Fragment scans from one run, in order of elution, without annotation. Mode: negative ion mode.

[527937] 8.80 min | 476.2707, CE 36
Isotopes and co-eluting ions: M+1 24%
140.0065 2
152.9913 5
168.0376 4
196.0332 3
224.0648 6
255.2277 100
279.2274 16
280.2297 2
281.2431 21
282.2446 6

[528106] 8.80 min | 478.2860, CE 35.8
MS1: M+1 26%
152.9920 4
168.0386 5
224.0647 6
255.2282 100
256.2308 15
281.2436 8
282.2445 2

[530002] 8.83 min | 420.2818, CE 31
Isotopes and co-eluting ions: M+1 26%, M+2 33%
111.0774 38
116.0680 76
120.0631 49
219.1296 34
248.9982 35
262.9764 37
263.2023 46
264.9792 89
278.9724 50
281.2056 35
281.2462 79
292.9811 41
307.2140 38
307.9725 35
316.9762 100
327.9876 51
332.9812 39
337.2647 34
360.0104 40
360.9508 52
361.3066 48
362.9698 46

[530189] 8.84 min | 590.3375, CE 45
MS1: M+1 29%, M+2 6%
122.9765 2
125.0949 3
144.9904 2
152.9926 9
168.0402 12
194.0523 2
206.1978 2
224.0638 13
240.9841 4
242.0751 5
246.9823 3
255.2270 20
279.2286 4
305.2421 100
306.2453 18
312.9877 2
355.9738 2
362.9779 3
372.9905 3
384.9815 2
407.9890 2
450.9893 2

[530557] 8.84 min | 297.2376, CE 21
119.0467 4
123.0035 2
130.0728 2
171.0037 4
182.1945 2
182.9775 7
183.0069 100
184.0147 36
185.0035 8
186.0127 2
198.0256 2
198.9872 4
210.9905 2
234.1832 3
237.2151 3
249.9791 3
251.2409 3
252.2321 9
269.0373 4
276.9851 2
278.9838 2
297.2382 9

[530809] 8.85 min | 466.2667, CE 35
100.9940 14
113.0948 36
120.0621 18
126.0968 22
153.0851 14
153.1272 14
158.1199 23
167.1037 18
195.1357 18
233.2199 14
235.2021 20
238.1432 18
241.2115 100
281.1959 14
285.2533 15
313.2311 21
331.2193 58
337.2275 18
391.2909 18
397.9724 31
405.3284 33
438.9016 16

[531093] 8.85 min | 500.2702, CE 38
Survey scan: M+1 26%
140.0090 4
152.9913 3
168.0387 4
196.0349 8
214.0433 2
224.0639 11
242.0733 3
279.2278 100
303.2294 5
305.2416 8

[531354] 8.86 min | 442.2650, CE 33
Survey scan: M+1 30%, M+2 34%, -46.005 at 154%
109.0604 64
120.0609 67
141.1227 74
166.9970 100
192.9816 58
199.1099 77
267.0836 90
274.9849 71
303.2304 84
312.9604 53
313.2365 73
318.9817 93
343.2448 78
369.2060 55
397.3068 93
397.3256 55
398.3047 74
399.2800 53
402.9732 54
409.3340 55
422.9999 53
427.3148 55

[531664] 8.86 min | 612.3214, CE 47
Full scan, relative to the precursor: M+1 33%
121.0959 16
135.1138 14
152.9910 96
168.0387 33
170.9880 17
175.1403 15
189.0868 14
195.0055 19
224.0634 100
242.0754 17
255.2277 50
268.9389 21
270.9354 16
279.2225 16
284.2320 21
285.2457 14
326.9984 14
327.2251 14
342.9487 27
343.9585 20
344.9536 27
353.2639 15

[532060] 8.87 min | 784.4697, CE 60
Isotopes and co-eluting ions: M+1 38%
265.1420 100
266.1464 11
267.1415 4
293.1700 7

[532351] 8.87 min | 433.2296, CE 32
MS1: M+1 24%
130.0782 2
140.0095 8
150.9785 3
152.9578 3
152.9917 100
153.9937 6
154.9957 2
171.0011 3
196.0338 4
239.2336 9
255.2283 3
279.2285 8
392.3166 2

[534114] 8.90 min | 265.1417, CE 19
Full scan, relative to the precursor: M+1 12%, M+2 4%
114.9640 1
118.6451 2
134.4374 1
265.1429 100

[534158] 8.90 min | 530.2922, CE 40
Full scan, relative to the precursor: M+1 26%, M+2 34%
152.9905 3
168.0384 3
224.0646 8
255.2286 100
255.2868 3
256.2317 19

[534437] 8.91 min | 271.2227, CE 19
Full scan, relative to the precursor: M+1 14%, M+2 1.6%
103.8520 4
197.1845 2
225.2169 100
226.1791 6
226.2218 32
227.2233 3
253.2101 4
269.2015 3
271.2211 63

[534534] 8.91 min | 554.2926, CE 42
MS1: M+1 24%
152.9901 3
168.0389 7
224.0638 19
242.0754 3
279.2276 100
280.2305 19
281.2423 54
282.2464 11
388.9822 2

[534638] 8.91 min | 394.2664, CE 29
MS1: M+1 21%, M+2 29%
122.9650 27
130.0845 32
143.1158 74
221.1704 29
270.2137 25
272.9968 27
310.2670 30
314.9705 39
323.1061 55
332.9816 46
336.9770 40
339.1516 46
340.1484 57
340.2897 34
341.2796 25
351.2707 35
354.9876 100
367.0410 68
374.9752 32
376.8723 39
377.2555 26
379.2826 65

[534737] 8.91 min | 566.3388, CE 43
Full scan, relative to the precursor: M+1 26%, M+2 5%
152.9909 8
168.0374 7
224.0645 8
279.2274 4
280.2310 4
281.2429 100
282.2464 20

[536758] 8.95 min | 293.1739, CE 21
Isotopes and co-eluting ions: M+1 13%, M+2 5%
159.9887 2
169.1507 3
169.9945 4
183.0046 2
184.0158 6
193.1560 1
202.9952 4
208.9948 1
213.0846 2
216.9897 1
249.2157 4
251.2331 3
256.9705 1
266.0060 3
266.9837 2
273.9842 3
279.1874 1
293.1722 100

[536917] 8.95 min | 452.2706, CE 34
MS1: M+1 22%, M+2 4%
121.0954 3
127.0094 2
131.0318 2
135.0770 2
139.9908 3
140.0076 11
152.9926 5
159.0997 2
171.0036 4
196.0332 12
214.0464 2
255.2268 100
256.2297 12
257.2336 5
314.9789 2
409.3199 3

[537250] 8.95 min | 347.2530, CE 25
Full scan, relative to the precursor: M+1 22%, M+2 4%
101.0192 35
112.0224 43
116.9929 32
149.0939 65
160.9737 75
177.1411 76
178.9868 46
197.1152 33
207.0093 41
220.9993 39
240.9887 60
258.9737 36
264.9785 46
268.9762 35
269.1456 72
280.9794 74
289.2427 44
290.9685 61
307.2598 67
313.2364 52
328.9747 100
328.9905 46

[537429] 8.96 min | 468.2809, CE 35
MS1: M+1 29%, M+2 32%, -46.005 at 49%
118.9823 90
125.0883 51
179.0615 50
183.0894 100
183.1318 55
192.1128 60
263.0046 87
263.0229 94
290.9803 64
302.9567 55
304.1520 51
313.2314 54
321.2259 53
340.9709 51
341.0150 53
364.9822 56
366.2411 60
399.9826 50
406.3379 49
407.3409 60
451.2637 48
453.3083 64

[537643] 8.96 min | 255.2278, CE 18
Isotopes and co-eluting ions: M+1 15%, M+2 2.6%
174.9946 2
211.1828 1
214.0928 4
214.9847 6
215.0056 5
215.9865 1
216.9857 3
230.9849 1
236.9905 5
237.2190 7
255.2273 100

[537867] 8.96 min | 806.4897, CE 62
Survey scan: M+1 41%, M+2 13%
183.0066 8
184.0140 3
265.1427 5
311.1075 4
311.1628 100
312.1650 16
313.1603 4

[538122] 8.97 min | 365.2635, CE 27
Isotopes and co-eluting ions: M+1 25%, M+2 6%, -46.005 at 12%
112.9790 17
121.0572 11
163.1056 12
178.1437 10
216.9834 15
223.1670 21
260.9813 11
266.9780 11
277.0621 13
284.9730 18
303.2609 31
304.2660 14
320.2581 20
321.2744 100
322.2683 25
326.9914 13
328.9699 15
347.2505 54
348.2468 21
348.9774 12
350.2728 14
365.2629 34

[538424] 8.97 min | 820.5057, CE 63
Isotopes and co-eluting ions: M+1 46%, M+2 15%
183.0072 9
184.0127 2
255.2275 2
325.1775 100
326.1801 22
327.1768 7

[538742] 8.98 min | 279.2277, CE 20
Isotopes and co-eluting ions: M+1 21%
108.0016 3
112.9810 2
132.9861 7
164.0899 2
170.9987 3
190.9844 3
202.9856 1
208.0069 4
210.9652 3
216.9393 3
234.9244 1
241.0005 4
241.9795 2
249.7642 1
252.9772 2
253.2495 4
254.9798 5
261.9779 2
279.2282 100

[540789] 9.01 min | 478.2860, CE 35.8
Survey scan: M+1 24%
152.9916 3
168.0391 4
224.0647 8
255.2283 100
256.2307 18
281.2431 9
282.2450 3

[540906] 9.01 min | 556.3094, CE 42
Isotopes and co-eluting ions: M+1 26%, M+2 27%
152.9909 3
168.0401 6
224.0660 13
242.0721 2
279.2268 17
280.2293 5
281.2430 100
282.2464 21
283.2471 3

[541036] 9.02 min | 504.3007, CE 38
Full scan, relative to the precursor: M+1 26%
152.9918 13
168.0386 8
224.0642 16
239.1648 3
242.0739 4
279.2273 68
280.2310 15
281.2428 100
282.2455 24
307.2560 3

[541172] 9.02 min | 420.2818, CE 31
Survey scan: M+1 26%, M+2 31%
111.0745 27
113.0863 28
118.9822 38
129.0872 21
145.0807 100
169.1468 51
192.9994 23
240.9832 27
256.9755 20
263.2306 28
263.9825 25
279.2287 53
314.9458 25
330.9954 20
331.9729 27
342.9928 35
361.2735 23
377.3058 44
378.2874 29
379.3104 69
403.8918 32
404.9141 23

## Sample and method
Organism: Homo sapiens
MS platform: Agilent 6550 QTOF
Material: follicular fluid
Method: RPLC negative mode
Sample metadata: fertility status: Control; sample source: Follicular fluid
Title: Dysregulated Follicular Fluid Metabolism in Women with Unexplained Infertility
